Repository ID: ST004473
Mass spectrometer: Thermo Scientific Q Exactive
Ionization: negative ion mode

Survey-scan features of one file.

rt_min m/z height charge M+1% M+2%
2.74 437.159 7.3e5 - - -
2.74 469.221 6.2e5 - - -
2.74 353.174 6.0e5 - - -
2.74 496.269 5.5e5 - - -
2.74 339.103 5.3e5 - - -
2.74 291.065 4.8e5 - - -
2.74 435.143 4.8e5 - - -
2.74 381.114 4.7e5 - - -
2.74 235.075 4.6e5 - - -
2.74 523.232 4.5e5 - - -
2.74 351.105 4.5e5 - - -
2.74 239.051 4.2e5 - - -
2.74 483.201 4.1e5 - - -
2.74 481.186 4.0e5 - - -
2.74 643.290 3.8e5 - - -
2.74 377.101 3.8e5 - - -
2.75 379.117 1.3e6 - - -
2.75 159.066 1.1e6 - - -
2.75 524.300 8.5e5 - - -
2.75 478.295 7.3e5 - - -
2.75 279.065 6.7e5 - - -
2.75 323.108 6.2e5 - - -
2.75 571.290 5.9e5 - - -
2.75 620.337 5.5e5 - - -
2.75 632.302 5.3e5 - - -
2.75 526.295 4.4e5 - - -
2.75 949.530 4.0e5 - - -
2.75 321.184 3.2e5 - - -
2.75 383.130 3.0e5 - - -
2.75 253.085 3.0e5 - - -
2.75 427.170 1.5e6 1 27 -
2.75 323.091 1.5e6 - - -
2.75 476.279 1.1e6 - - -
2.75 273.171 7.7e5 - - -
2.75 597.306 3.7e5 - - -
2.75 516.290 2.9e5 - - -
2.76 840.533 7.5e5 1 49 41
2.76 528.310 6.1e5 - - -
2.76 325.087 4.8e5 - - -
2.76 568.268 4.8e5 - - -
2.76 462.287 3.7e5 - - -
2.76 498.264 3.5e5 - - -
2.76 504.310 3.3e5 - - -
2.76 606.313 3.1e5 - - -
2.76 544.268 3.0e5 - - -
2.76 816.533 8.7e5 1 54 -
2.76 508.341 3.8e5 - - -
2.76 544.318 3.6e5 - - -
2.76 864.527 3.3e5 - - -
2.77 164.840 1.1e6 - - -
2.78 135.895 4.2e5 - - -
2.79 162.843 1.2e6 - - -
2.79 436.488 4.4e5 - - -
2.79 517.990 4.3e5 - - -
2.79 302.982 4.1e5 - - -
2.79 74.940 1.0e6 - - -
2.79 409.987 9.1e5 - - -
2.79 91.967 5.6e5 - - -
2.79 353.988 4.5e5 - - -
2.79 166.835 4.4e5 - - -
2.79 384.484 3.8e5 - - -
2.80 354.986 1.3e6 - - -
2.80 246.983 1.0e6 - - -
2.80 464.987 9.2e5 - - -
2.80 358.981 6.4e5 - - -
2.80 127.944 5.8e5 - - -
2.80 411.984 4.8e5 - - -
2.80 381.488 4.1e5 - - -
2.80 127.017 2.7e5 - - -
2.80 99.926 2.7e5 - - -
2.80 516.991 2.6e5 - - -
2.80 498.991 2.6e5 - - -
2.80 434.491 2.5e5 - - -
2.80 519.987 2.1e5 - - -
2.80 694.001 2.1e5 - - -
2.80 410.985 4.0e5 - - -
2.80 276.480 3.0e5 - - -
2.80 146.967 3.0e5 - - -
2.80 385.482 2.4e5 - - -
2.81 123.949 1.6e6 - - -
2.81 199.970 8.2e5 - - -
2.81 383.485 5.5e5 - - -
2.81 110.917 3.4e5 - - -
2.81 491.488 3.2e5 - - -
2.81 408.988 4.2e5 - - -
2.82 108.920 9.4e5 - - -
2.83 331.480 6.8e5 - - -
2.83 357.982 6.8e5 - - -
2.83 305.977 6.3e5 - - -
2.83 488.493 4.0e5 - - -
2.83 352.989 3.4e5 - - -
2.83 498.325 2.4e5 - - -
2.83 303.980 1.6e6 - - -
2.83 462.990 1.3e6 1 44 -
2.83 460.993 7.6e5 - - -
2.83 407.990 6.8e5 - - -
2.84 466.984 3.5e5 - - -
2.84 291.210 2.9e5 - - -
2.84 487.494 2.3e5 - - -
2.84 356.983 1.5e6 - - -
2.84 437.487 3.3e5 - - -
2.84 694.667 2.0e5 - - -
2.84 544.491 2.0e5 - - -
2.85 355.985 1.1e6 - - -
2.85 489.491 4.3e5 - - -
2.85 792.533 3.5e5 - - -
2.86 250.977 1.1e6 - - -
2.86 299.986 9.2e5 - - -
2.86 623.997 3.4e5 - - -
2.86 598.493 2.2e5 - - -
2.86 304.237 2.1e5 - - -
2.86 839.005 2.1e5 - - -
2.86 836.675 2.0e5 - - -
2.87 106.923 8.6e5 - - -
2.88 329.483 1.4e6 - - -
2.88 461.991 4.6e5 - - -
2.88 330.482 1.2e6 - - -
2.89 622.000 2.5e5 - - -
2.89 513.996 2.4e5 - - -
2.90 327.486 6.7e5 - - -
2.90 838.007 3.5e5 - - -
2.90 332.479 3.2e5 - - -
2.90 840.004 2.2e5 - - -
2.90 438.485 2.1e5 - - -
2.90 435.490 3.7e5 - - -
2.90 622.998 2.7e5 - - -
2.90 783.006 2.3e5 - - -
2.91 515.993 4.9e5 - - -
2.91 319.241 4.4e5 - - -
2.91 836.010 3.1e5 1 85 -
2.91 595.497 2.7e5 - - -
2.94 328.485 1.2e6 - - -
2.94 492.487 2.2e5 - - -
2.95 597.495 3.4e5 - - -
2.95 596.496 3.0e5 - - -
2.95 145.014 2.0e5 - - -
2.95 382.487 5.8e5 - - -
2.95 624.995 2.3e5 - - -
2.95 785.003 2.2e5 - - -
2.95 543.493 2.1e5 - - -
2.96 490.490 4.5e5 - - -
2.96 499.656 2.2e5 - - -
2.96 514.994 2.0e5 - - -
2.96 252.974 3.6e5 - - -
3.02 458.996 2.3e5 - - -
3.03 145.087 2.9e5 - - -
3.03 198.954 2.8e5 - - -
3.03 167.035 2.3e5 - - -
3.04 189.041 5.0e5 - - -
3.05 464.302 5.1e5 1 32 -
3.06 134.047 2.2e5 - - -
3.06 231.124 2.4e5 - - -
3.06 172.106 2.1e5 - - -
3.07 218.104 1.6e6 1 11 -
3.07 277.129 2.1e5 - - -
3.08 105.038 3.1e5 - - -
3.08 92.035 2.9e5 - - -
3.09 141.056 2.1e5 - - -
3.09 123.045 2.0e5 - - -
3.10 123.049 3.4e5 - - -
3.12 103.040 4.0e5 - - -
3.12 131.071 2.2e5 - - -
3.12 99.009 2.5e5 - - -
3.13 151.040 2.1e5 - - -
3.13 159.086 2.9e5 - - -
3.14 158.082 3.8e5 - - -
3.14 254.080 2.9e5 - - -
3.27 128.035 3.5e5 - - -
3.28 159.030 2.3e5 - - -
3.30 71.014 1.0e6 - - -
3.32 146.867 2.6e5 - - -
3.33 144.870 2.7e5 - - -
3.33 116.973 6.4e5 - - -
3.33 117.056 3.0e5 - - -
3.34 96.922 7.4e5 - - -
3.34 101.024 8.7e5 - - -
3.36 118.970 2.3e5 - - -
3.37 99.009 2.4e5 - - -
3.38 330.919 2.6e5 - - -
3.39 200.932 2.2e5 - - -
3.43 116.072 9.7e5 - - -
3.43 208.935 6.4e5 - - -
3.43 210.932 2.7e5 - - -
3.44 252.942 2.0e5 - - -
3.44 179.038 3.4e5 - - -
3.45 263.097 2.4e5 - - -
3.48 119.017 2.8e5 - - -
3.50 129.006 2.0e5 - - -
3.54 106.041 2.3e5 - - -
3.54 120.038 2.3e5 - - -
3.55 94.981 3.1e5 - - -
3.56 87.045 3.3e5 - - -
3.58 219.176 2.7e5 - - -
3.60 138.020 2.0e5 - - -
3.63 122.033 2.1e5 - - -
3.64 155.062 2.1e5 - - -
3.65 279.233 1.5e6 - - -
3.65 282.252 3.4e5 - - -
3.66 130.066 2.5e5 - - -
3.67 269.249 4.0e5 - - -
